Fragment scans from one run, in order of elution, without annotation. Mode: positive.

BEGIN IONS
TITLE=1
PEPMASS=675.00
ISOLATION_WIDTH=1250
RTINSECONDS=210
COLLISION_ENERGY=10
84.97 999
96.97 309
106.96 282
118.93 265
120.96 358
122.96 416
136.07 302
198.95 284
201.06 601
279.12 664
END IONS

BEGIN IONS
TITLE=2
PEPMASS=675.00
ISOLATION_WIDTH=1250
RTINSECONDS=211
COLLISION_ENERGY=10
84.97 999
96.97 275
106.96 265
118.93 256
120.96 328
122.96 391
136.07 283
198.95 281
201.06 530
279.12 621
END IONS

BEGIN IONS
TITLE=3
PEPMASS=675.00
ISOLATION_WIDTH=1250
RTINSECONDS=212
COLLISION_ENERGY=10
84.97 999
96.97 279
106.96 285
118.93 261
120.96 315
122.96 393
136.07 294
198.95 297
201.06 599
279.12 684
END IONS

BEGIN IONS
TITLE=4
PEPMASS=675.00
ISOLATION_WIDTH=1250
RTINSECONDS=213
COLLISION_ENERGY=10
84.97 999
96.97 291
106.96 281
120.96 327
122.96 421
124.97 257
136.07 303
198.95 285
201.06 597
279.12 714
END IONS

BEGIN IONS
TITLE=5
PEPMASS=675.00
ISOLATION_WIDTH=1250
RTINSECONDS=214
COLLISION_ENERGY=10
84.97 999
96.97 295
106.96 285
118.93 283
120.96 362
122.96 434
136.07 321
198.95 306
201.06 566
279.12 697
END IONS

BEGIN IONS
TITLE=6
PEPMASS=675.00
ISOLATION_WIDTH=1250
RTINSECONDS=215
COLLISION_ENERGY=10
84.97 999
96.97 285
106.96 274
120.96 341
122.96 413
124.97 247
136.07 294
198.95 294
201.06 578
279.12 676
END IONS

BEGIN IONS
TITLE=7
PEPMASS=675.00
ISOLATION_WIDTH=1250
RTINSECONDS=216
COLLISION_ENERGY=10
84.97 999
96.97 272
106.96 279
120.96 337
122.96 394
124.97 253
136.07 296
198.95 298
201.06 602
279.12 682
END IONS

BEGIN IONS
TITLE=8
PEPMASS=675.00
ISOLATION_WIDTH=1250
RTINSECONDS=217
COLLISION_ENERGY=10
84.97 999
96.97 280
106.96 272
120.96 342
122.96 414
124.97 249
136.07 262
198.95 280
201.06 593
279.12 643
END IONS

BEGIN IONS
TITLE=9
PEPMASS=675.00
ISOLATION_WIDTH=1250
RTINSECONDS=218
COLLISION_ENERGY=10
84.97 999
96.97 294
106.96 275
118.93 249
120.96 345
122.96 355
136.07 277
198.95 273
201.06 548
279.12 611
END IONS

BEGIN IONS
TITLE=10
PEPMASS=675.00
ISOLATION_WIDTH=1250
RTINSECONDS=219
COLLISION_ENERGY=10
84.97 999
96.97 279
106.96 266
120.96 343
122.96 379
124.97 256
136.07 286
198.95 289
201.06 547
279.12 657
END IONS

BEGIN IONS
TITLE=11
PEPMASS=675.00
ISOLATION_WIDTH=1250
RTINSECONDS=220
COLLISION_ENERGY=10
84.97 999
96.97 284
106.96 293
120.96 348
122.96 387
124.97 249
136.07 291
198.95 272
201.06 550
279.12 666
END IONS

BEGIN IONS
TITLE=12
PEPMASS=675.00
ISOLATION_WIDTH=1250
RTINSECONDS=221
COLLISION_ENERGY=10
84.97 999
96.97 282
106.96 271
120.96 341
122.96 387
124.97 247
136.07 268
198.95 280
201.06 578
279.12 659
END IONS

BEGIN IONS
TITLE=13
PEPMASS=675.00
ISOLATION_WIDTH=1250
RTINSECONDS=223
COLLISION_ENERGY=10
84.97 999
96.97 284
106.96 303
120.96 312
122.96 386
124.97 247
136.07 260
198.95 303
201.06 575
279.12 639
END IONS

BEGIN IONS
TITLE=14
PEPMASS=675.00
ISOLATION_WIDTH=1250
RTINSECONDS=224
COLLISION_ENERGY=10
84.97 999
96.97 254
106.96 312
120.96 384
122.96 384
124.97 270
136.07 275
198.95 282
201.06 580
279.12 664
END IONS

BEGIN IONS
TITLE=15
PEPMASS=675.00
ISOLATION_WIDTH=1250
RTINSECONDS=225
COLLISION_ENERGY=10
84.97 999
96.97 287
106.96 300
120.96 342
122.96 410
124.97 248
136.07 289
198.95 296
201.06 611
279.12 659
END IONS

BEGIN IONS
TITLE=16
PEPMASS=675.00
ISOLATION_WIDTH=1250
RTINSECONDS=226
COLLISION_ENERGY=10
84.97 999
96.97 284
106.96 278
120.96 313
122.96 378
124.97 265
136.07 244
198.95 265
201.06 536
279.12 613
END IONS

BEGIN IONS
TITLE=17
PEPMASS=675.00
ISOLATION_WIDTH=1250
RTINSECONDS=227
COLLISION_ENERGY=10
84.97 999
96.97 270
106.96 277
120.96 331
122.96 373
124.97 239
136.07 245
198.95 279
201.06 609
279.12 687
END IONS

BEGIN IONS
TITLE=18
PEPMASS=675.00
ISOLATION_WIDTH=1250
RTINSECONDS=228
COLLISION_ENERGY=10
84.97 999
96.97 281
106.96 289
120.96 317
122.96 367
124.97 257
136.07 263
198.95 283
201.06 554
279.12 647
END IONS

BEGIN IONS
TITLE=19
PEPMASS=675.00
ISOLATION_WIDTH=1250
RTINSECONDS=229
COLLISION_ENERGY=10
84.97 999
96.97 264
106.96 275
120.96 330
122.96 368
124.97 261
136.07 250
198.95 264
201.06 566
279.12 654
END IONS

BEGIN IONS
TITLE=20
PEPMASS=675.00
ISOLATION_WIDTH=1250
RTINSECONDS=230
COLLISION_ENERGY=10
84.97 999
96.97 279
106.96 269
115.06 439
118.07 398
120.96 335
122.96 377
198.95 293
201.06 591
279.12 638
END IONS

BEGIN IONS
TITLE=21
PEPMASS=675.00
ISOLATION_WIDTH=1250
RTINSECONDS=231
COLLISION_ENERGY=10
84.97 640
91.06 439
115.06 879
117.07 493
118.07 999
143.08 427
144.09 304
146.07 693
201.06 343
279.12 419
END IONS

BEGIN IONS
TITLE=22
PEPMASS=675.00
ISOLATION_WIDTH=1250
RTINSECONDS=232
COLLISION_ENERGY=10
84.97 398
91.06 405
115.06 854
117.07 472
118.07 999
142.08 257
143.08 420
144.09 333
146.07 723
188.09 307
END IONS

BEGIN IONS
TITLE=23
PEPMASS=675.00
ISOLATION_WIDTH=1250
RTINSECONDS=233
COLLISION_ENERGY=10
84.97 312
91.06 406
115.06 815
117.07 487
118.08 999
142.08 250
143.08 404
144.09 330
146.07 708
188.09 300
END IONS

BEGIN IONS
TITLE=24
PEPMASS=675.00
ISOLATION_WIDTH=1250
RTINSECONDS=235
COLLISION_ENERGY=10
84.97 242
91.06 401
115.06 828
117.07 477
118.08 999
142.08 258
143.08 404
144.09 333
146.07 711
188.09 312
END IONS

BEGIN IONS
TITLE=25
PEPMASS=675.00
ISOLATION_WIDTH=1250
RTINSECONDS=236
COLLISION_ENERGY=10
84.97 254
91.06 385
115.06 779
117.07 446
118.08 999
142.08 242
143.08 407
144.09 332
146.07 731
188.09 313
END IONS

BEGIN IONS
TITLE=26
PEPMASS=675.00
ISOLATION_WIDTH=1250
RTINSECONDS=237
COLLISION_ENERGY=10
84.97 444
91.06 362
115.06 745
117.07 427
118.07 999
143.08 394
144.09 341
146.07 775
188.09 339
279.12 278
END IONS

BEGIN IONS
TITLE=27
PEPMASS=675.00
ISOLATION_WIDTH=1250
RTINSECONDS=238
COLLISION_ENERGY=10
84.97 962
91.06 411
115.06 739
117.07 424
118.08 999
136.07 670
143.08 381
146.07 812
201.06 576
279.12 613
END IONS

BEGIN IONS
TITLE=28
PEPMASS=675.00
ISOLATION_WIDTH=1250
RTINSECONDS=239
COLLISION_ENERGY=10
84.97 999
106.96 288
115.06 441
118.07 541
120.96 321
122.96 344
136.07 815
146.07 426
201.06 565
279.12 627
END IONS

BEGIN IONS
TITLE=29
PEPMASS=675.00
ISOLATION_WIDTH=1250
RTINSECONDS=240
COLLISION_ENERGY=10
84.97 999
106.96 296
115.06 313
118.07 371
120.96 292
122.96 360
136.07 810
198.95 276
201.06 561
279.12 683
END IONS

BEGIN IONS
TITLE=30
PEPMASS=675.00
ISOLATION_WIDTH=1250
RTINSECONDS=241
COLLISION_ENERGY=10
84.97 999
96.97 267
106.96 302
118.07 260
120.96 312
122.96 356
136.07 581
198.95 267
201.06 552
279.12 649
END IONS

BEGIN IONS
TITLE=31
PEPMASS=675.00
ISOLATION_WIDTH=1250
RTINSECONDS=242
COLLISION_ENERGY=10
84.97 999
96.97 285
106.96 292
120.96 346
122.96 330
124.97 256
136.07 366
198.95 279
201.06 567
279.12 659
END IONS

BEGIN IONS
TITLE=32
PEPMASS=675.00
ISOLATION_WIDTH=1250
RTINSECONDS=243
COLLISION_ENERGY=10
84.97 999
96.97 272
106.96 281
120.96 306
122.96 357
124.97 271
136.07 303
198.95 271
201.06 620
279.12 652
END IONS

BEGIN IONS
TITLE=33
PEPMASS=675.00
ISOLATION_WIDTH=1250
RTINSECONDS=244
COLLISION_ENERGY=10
84.97 999
96.97 270
106.96 280
120.96 288
122.96 374
124.97 230
136.07 264
198.95 244
201.06 574
279.12 610
END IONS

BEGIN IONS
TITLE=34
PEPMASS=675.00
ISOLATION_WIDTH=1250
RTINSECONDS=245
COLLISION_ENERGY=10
84.97 999
96.97 273
106.96 280
120.96 300
122.96 358
124.97 259
136.07 276
201.06 562
261.15 542
279.12 642
END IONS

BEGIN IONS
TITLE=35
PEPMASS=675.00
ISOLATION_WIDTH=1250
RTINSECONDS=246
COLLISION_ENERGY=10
84.97 773
96.97 194
106.96 221
120.96 246
122.96 262
136.07 200
198.95 206
201.06 428
261.15 999
279.12 496
END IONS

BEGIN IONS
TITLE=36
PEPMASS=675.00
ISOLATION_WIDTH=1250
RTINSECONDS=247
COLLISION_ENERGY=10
84.97 559
96.97 151
106.96 157
120.96 166
122.96 189
124.06 180
181.09 198
201.06 303
261.15 999
279.12 365
END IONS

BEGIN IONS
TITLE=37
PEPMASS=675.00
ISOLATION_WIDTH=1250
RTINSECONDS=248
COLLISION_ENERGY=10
84.97 488
120.96 145
122.96 176
124.06 905
181.09 999
201.06 290
203.07 157
219.04 155
261.15 939
279.12 340
END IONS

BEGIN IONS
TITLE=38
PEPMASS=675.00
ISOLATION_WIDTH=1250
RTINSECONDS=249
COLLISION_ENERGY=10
84.97 240
96.06 122
124.06 800
181.09 999
182.09 102
201.06 132
203.07 138
219.04 135
261.15 501
279.12 143
END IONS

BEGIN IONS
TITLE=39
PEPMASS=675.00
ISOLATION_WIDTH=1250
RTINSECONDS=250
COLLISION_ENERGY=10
84.97 197
96.06 120
124.06 813
181.09 999
182.09 98
201.06 114
203.07 132
219.04 143
261.15 513
279.12 131
END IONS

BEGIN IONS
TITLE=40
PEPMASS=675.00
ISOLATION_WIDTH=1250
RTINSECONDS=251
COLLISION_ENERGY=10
84.97 168
96.06 121
124.06 805
181.09 999
182.09 96
201.06 95
203.07 127
219.04 141
261.15 347
279.12 103
END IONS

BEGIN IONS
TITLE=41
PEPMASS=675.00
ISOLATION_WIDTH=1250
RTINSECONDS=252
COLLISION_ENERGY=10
84.97 138
96.06 106
124.06 779
181.09 999
182.09 97
203.07 122
219.04 127
261.15 149
265.05 81
279.12 91
END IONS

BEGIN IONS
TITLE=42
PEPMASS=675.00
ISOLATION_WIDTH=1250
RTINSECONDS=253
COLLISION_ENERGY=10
84.97 205
96.06 115
124.06 785
181.09 999
182.09 99
201.06 123
203.07 121
219.04 118
261.15 105
279.12 139
END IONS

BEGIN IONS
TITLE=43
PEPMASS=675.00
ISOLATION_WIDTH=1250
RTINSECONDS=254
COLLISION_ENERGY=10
84.97 460
96.97 131
120.96 133
122.96 150
124.06 765
181.09 999
201.06 274
203.07 127
261.15 156
279.12 309
END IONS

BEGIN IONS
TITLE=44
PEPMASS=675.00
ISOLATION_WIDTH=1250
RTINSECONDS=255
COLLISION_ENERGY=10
84.97 971
96.97 256
106.96 268
120.96 283
122.96 324
124.06 753
124.97 242
181.09 999
201.06 560
279.12 607
END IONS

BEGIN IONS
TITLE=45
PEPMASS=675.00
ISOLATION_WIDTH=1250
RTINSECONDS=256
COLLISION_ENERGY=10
84.97 999
96.97 247
106.96 257
120.96 275
122.96 316
124.06 481
181.09 624
198.95 250
201.06 550
279.12 635
END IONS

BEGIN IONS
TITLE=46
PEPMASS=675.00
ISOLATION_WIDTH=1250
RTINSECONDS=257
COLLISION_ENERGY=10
84.97 999
96.97 267
106.96 271
120.96 287
122.96 290
124.06 345
181.09 436
198.95 251
201.06 548
279.12 622
END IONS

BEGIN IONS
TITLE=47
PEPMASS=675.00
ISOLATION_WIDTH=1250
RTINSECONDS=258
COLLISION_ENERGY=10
84.97 999
96.97 273
106.96 280
120.96 271
122.96 335
124.06 258
136.07 255
181.09 313
201.06 560
279.12 639
END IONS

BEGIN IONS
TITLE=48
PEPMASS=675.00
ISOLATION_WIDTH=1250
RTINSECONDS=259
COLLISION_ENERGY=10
84.97 999
96.97 262
106.96 260
120.96 276
122.96 330
124.97 233
181.09 238
198.95 255
201.06 527
279.12 623
END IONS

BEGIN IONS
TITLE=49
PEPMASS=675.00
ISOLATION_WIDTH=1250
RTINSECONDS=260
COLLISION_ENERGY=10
84.97 999
96.97 252
106.96 281
120.96 268
122.96 322
124.97 245
136.07 229
198.95 264
201.06 560
279.12 633
END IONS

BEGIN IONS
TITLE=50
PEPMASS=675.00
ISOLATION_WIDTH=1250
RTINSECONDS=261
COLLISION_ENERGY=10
84.97 999
96.97 272
106.96 261
120.96 275
122.96 313
124.97 234
136.07 221
198.95 216
201.06 516
279.12 625
END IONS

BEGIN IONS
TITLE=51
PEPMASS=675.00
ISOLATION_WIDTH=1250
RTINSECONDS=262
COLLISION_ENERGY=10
84.97 999
96.97 265
106.96 279
120.96 271
122.96 328
124.97 234
136.07 228
198.95 243
201.06 564
279.12 660
END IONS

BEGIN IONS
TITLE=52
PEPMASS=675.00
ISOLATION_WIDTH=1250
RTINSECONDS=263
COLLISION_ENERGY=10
84.97 999
96.97 255
106.96 259
120.96 277
122.96 317
124.97 229
136.07 208
198.95 231
201.06 509
279.12 638
END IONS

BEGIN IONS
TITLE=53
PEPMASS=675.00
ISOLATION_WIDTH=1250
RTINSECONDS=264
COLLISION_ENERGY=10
84.97 999
96.97 261
106.96 280
120.96 273
122.96 342
124.97 227
136.07 214
198.95 243
201.06 579
279.12 668
END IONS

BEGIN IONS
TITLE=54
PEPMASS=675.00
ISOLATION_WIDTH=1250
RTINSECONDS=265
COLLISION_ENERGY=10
84.97 999
96.97 278
106.96 272
120.96 263
122.96 356
124.97 237
136.07 245
198.95 255
201.06 589
279.12 650
END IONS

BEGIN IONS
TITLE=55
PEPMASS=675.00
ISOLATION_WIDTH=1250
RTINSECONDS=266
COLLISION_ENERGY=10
84.97 999
96.97 263
106.96 266
120.96 274
122.96 311
124.97 243
136.07 217
198.95 223
201.06 552
279.12 589
END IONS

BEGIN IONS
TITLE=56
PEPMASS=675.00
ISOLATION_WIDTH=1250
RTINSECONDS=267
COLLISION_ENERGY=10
84.97 999
96.97 257
106.96 263
120.96 286
122.96 322
124.97 239
136.07 249
198.95 248
201.06 519
279.12 587
END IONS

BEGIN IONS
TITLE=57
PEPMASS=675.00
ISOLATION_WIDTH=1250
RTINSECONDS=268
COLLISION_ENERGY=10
84.97 999
96.97 254
106.96 269
120.96 264
122.96 278
124.97 245
136.07 240
198.95 236
201.06 518
279.12 594
END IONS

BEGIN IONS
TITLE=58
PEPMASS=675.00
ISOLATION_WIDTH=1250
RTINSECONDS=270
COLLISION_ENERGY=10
84.97 999
96.97 251
106.96 254
120.96 268
122.96 292
124.97 231
136.07 242
198.95 236
201.06 551
279.12 611
END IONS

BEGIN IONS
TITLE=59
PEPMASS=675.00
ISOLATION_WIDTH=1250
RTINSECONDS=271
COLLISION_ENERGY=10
84.97 999
96.97 275
106.96 283
120.96 286
122.96 320
124.97 241
136.07 313
198.95 260
201.06 524
279.12 608
END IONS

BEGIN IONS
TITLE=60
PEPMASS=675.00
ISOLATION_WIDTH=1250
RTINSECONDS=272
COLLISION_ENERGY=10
84.97 999
96.97 265
106.96 272
120.96 259
122.96 299
124.97 241
136.07 332
198.95 228
201.06 596
279.12 646
END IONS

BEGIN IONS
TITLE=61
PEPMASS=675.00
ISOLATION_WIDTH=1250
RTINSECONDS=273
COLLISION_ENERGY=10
84.97 999
96.97 280
106.96 270
120.96 259
122.96 330
124.97 238
136.07 350
198.95 257
201.06 560
279.12 621
END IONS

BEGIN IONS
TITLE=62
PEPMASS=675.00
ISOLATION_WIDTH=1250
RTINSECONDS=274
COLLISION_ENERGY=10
84.97 999
96.97 273
106.96 271
120.96 296
122.96 332
124.97 251
136.07 389
198.95 224
201.06 568
279.12 689
END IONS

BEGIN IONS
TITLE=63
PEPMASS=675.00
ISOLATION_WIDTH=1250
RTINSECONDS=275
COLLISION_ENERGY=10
84.97 999
96.97 275
106.96 267
120.96 275
122.96 303
136.07 400
198.95 239
201.06 567
279.12 622
599.44 219
END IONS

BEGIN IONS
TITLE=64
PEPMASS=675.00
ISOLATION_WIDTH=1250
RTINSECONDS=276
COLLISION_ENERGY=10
84.97 999
96.97 256
106.96 253
120.96 271
122.96 309
124.97 228
136.07 339
201.06 547
279.12 623
599.44 310
END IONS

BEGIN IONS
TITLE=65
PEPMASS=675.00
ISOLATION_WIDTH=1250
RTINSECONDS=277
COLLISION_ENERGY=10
84.97 999
96.97 259
106.96 270
120.96 253
122.96 315
124.97 246
136.07 278
198.95 243
201.06 538
279.12 611
END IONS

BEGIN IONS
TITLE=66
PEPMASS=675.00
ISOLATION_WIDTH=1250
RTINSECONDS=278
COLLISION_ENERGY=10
84.97 999
96.97 247
106.96 274
120.96 272
122.96 308
124.97 246
136.07 245
200.11 371
201.06 577
279.12 605
END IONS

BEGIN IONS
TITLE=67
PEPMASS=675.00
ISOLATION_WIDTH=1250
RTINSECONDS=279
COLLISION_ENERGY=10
84.97 999
96.97 270
106.96 246
120.96 247
122.96 287
124.97 239
198.95 234
200.11 440
201.06 541
279.12 634
END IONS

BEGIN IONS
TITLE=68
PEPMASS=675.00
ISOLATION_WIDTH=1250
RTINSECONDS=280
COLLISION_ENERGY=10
84.97 999
96.97 268
106.96 284
120.96 253
122.96 315
124.97 232
198.95 224
200.11 461
201.06 572
279.12 637
END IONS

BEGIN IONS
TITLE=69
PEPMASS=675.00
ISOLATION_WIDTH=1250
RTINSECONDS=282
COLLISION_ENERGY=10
84.97 999
201.06 498
279.12 587
305.18 628
712.28 338
830.66 669
830.82 898
830.99 966
831.16 662
831.32 413
END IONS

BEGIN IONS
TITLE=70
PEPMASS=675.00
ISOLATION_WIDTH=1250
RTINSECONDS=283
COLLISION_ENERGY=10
84.97 365
305.18 999
712.28 275
712.42 301
830.66 597
830.82 861
830.99 862
831.16 638
831.33 406
831.49 306
END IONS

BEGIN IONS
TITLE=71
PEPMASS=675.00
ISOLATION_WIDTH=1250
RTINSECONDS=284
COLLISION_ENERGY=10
84.97 212
305.18 999
712.28 182
712.42 185
830.66 385
830.82 520
830.99 551
831.16 393
831.32 249
831.49 175
END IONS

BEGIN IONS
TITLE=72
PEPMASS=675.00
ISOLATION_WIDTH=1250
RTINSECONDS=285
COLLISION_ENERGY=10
84.97 153
305.18 999
306.19 140
712.28 108
712.42 101
830.65 208
830.82 307
830.99 308
831.16 217
831.32 143
END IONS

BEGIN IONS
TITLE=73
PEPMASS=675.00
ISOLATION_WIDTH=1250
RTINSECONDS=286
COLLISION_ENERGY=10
84.97 162
201.06 91
279.12 103
305.18 999
306.19 140
830.66 145
830.82 203
830.99 213
831.16 154
831.32 86
END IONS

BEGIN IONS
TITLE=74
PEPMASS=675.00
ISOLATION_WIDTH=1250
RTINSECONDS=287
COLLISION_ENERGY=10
84.97 300
122.96 94
201.06 159
279.12 197
305.18 999
306.19 147
830.66 141
830.83 192
830.99 184
831.16 155
END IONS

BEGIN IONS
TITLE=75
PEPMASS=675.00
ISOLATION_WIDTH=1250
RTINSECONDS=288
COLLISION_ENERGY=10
84.97 709
106.96 175
122.96 187
201.06 362
279.12 405
305.18 999
319.16 196
830.83 215
831.00 242
831.16 187
END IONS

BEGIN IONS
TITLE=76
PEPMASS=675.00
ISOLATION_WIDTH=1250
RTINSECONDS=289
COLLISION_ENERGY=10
84.97 999
96.97 269
106.96 278
120.96 275
122.96 275
124.97 250
201.06 571
279.12 602
305.18 828
319.16 366
END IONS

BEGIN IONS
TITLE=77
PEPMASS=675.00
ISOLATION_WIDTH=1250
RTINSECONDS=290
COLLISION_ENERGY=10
84.97 999
96.97 276
106.96 257
120.96 260
122.96 302
124.97 242
201.06 572
279.12 646
305.18 564
319.16 448
END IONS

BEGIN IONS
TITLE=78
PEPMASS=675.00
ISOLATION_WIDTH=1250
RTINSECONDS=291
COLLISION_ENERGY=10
84.97 999
96.97 264
106.96 260
120.96 267
122.96 292
201.06 509
279.12 582
305.18 402
319.16 300
379.23 258
END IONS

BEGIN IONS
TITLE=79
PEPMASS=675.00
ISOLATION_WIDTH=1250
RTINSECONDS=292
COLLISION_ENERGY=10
84.97 999
96.97 247
106.96 244
122.96 280
124.97 235
201.06 535
279.12 601
305.18 310
379.23 289
882.65 327
END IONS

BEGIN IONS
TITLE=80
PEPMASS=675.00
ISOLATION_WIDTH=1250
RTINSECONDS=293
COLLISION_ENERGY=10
84.97 999
96.97 264
106.96 268
120.96 249
122.96 297
198.95 264
201.06 531
279.12 603
305.18 242
379.23 256
END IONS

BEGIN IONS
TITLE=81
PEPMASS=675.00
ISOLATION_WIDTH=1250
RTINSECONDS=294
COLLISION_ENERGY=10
84.97 999
96.97 265
106.96 246
120.96 234
122.96 275
124.97 220
201.06 533
279.12 566
379.23 222
599.44 371
END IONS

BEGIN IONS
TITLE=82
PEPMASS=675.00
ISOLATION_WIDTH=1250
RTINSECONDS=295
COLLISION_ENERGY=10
84.97 999
96.97 266
106.96 259
122.96 286
124.97 232
201.06 520
279.12 619
599.44 345
826.33 273
826.50 270
END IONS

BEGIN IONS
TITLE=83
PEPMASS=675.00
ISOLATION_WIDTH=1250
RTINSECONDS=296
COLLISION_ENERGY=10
84.97 999
201.06 517
279.12 619
708.43 362
708.57 399
826.16 514
826.33 698
826.50 718
826.66 474
826.83 333
END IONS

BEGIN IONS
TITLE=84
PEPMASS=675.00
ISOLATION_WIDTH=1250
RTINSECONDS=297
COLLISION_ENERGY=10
84.97 999
201.06 533
279.12 564
708.43 379
708.57 372
826.16 519
826.33 691
826.50 683
826.66 512
826.83 320
END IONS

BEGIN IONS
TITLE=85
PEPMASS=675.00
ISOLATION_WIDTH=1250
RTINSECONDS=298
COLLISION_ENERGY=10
84.97 999
120.96 273
122.96 286
201.06 556
279.12 634
708.57 301
826.16 355
826.33 502
826.50 471
826.66 359
END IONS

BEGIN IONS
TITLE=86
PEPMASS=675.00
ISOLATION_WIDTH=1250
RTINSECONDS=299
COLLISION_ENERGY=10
84.97 999
96.97 258
106.96 253
120.96 240
122.96 272
124.97 234
201.06 561
279.12 629
826.33 287
826.49 238
END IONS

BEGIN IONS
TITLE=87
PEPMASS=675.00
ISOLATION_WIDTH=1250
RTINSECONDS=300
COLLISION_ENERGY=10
84.97 999
96.97 255
106.96 265
120.96 237
122.96 262
124.97 224
136.07 201
198.95 215
201.06 556
279.12 623
END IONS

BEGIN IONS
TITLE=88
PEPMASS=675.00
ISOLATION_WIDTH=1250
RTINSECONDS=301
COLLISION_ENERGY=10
84.97 999
96.97 252
106.96 246
120.96 247
122.96 261
124.97 238
198.95 211
201.06 553
275.17 222
279.12 592
END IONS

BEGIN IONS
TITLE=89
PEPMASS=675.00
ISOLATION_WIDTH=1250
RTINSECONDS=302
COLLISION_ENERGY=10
84.97 999
96.97 263
106.96 248
120.96 246
122.96 277
129.11 274
201.06 505
279.12 620
828.16 248
828.33 236
END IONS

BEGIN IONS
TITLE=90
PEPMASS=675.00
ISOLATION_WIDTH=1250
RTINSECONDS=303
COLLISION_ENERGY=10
84.09 160
84.97 148
129.11 514
226.14 132
279.12 106
709.99 311
810.65 111
828.16 999
830.98 99
993.59 315
END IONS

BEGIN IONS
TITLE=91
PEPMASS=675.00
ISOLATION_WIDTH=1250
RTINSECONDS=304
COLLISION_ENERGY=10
84.09 141
129.11 457
710.00 403
810.65 119
828.16 999
993.59 367
1241.48 162
1241.73 219
1241.98 210
1242.24 164
END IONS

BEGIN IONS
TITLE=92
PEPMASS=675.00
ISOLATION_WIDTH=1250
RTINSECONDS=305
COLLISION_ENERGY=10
84.09 129
129.11 424
710.00 456
810.65 131
828.16 999
993.59 451
1241.73 301
1241.98 291
1242.24 224
1242.49 148
END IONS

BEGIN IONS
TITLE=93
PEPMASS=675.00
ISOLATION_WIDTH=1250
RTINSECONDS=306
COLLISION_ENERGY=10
129.11 325
710.00 470
810.65 121
828.16 999
993.59 381
1241.48 186
1241.73 244
1241.98 243
1242.23 185
1242.49 114
END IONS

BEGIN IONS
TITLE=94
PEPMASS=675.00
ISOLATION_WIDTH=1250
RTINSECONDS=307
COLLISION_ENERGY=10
129.11 264
655.80 81
709.99 460
810.82 110
828.16 999
993.59 334
1241.73 188
1241.98 184
1242.23 130
1242.48 89
END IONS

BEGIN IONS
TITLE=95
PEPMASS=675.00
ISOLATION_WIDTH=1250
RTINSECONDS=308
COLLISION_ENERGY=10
84.09 71
129.11 238
655.80 77
709.99 423
810.65 108
828.16 999
993.59 288
1241.48 94
1241.73 126
1241.98 124
END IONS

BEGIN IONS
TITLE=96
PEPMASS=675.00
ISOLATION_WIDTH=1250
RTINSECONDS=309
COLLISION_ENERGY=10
129.11 221
655.80 72
710.14 383
810.65 93
828.16 999
831.98 69
834.65 72
993.59 264
1241.73 83
1241.98 86
END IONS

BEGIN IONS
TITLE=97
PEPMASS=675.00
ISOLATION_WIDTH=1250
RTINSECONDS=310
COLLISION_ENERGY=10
84.09 66
84.97 76
129.11 227
655.80 68
709.99 376
810.65 98
828.16 999
831.98 73
834.48 75
993.59 250
END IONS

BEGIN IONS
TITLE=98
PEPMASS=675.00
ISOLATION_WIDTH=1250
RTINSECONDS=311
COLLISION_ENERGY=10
84.09 76
84.97 130
129.11 242
279.12 84
709.99 379
810.65 100
828.16 999
831.99 78
834.65 75
993.59 250
END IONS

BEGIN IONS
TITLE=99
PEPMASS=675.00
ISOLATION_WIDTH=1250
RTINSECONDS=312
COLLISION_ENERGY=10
84.97 200
129.11 237
201.06 108
279.12 125
349.21 212
710.14 384
810.82 97
828.16 999
834.48 78
993.59 236
END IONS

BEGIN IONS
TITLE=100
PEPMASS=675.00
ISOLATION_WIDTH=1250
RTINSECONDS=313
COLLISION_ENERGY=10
349.21 999
709.99 245
710.14 239
710.28 187
827.99 469
828.16 660
828.32 621
828.49 475
828.66 329
828.82 186
END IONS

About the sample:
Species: Homo sapiens
Instrument: Waters Xevo-G2-S
Genotype: untransduced (no CAR)
Extract: 80% methanol
Medium: TexMACS with IL-7, IL-15 and 3% human serum
Clinical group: healthy donor
Material: T cells
Run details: sample source: Blood
Project: Metabolomic analysis of CAR T-cells and untransduced T-cells from healthy donor
Repository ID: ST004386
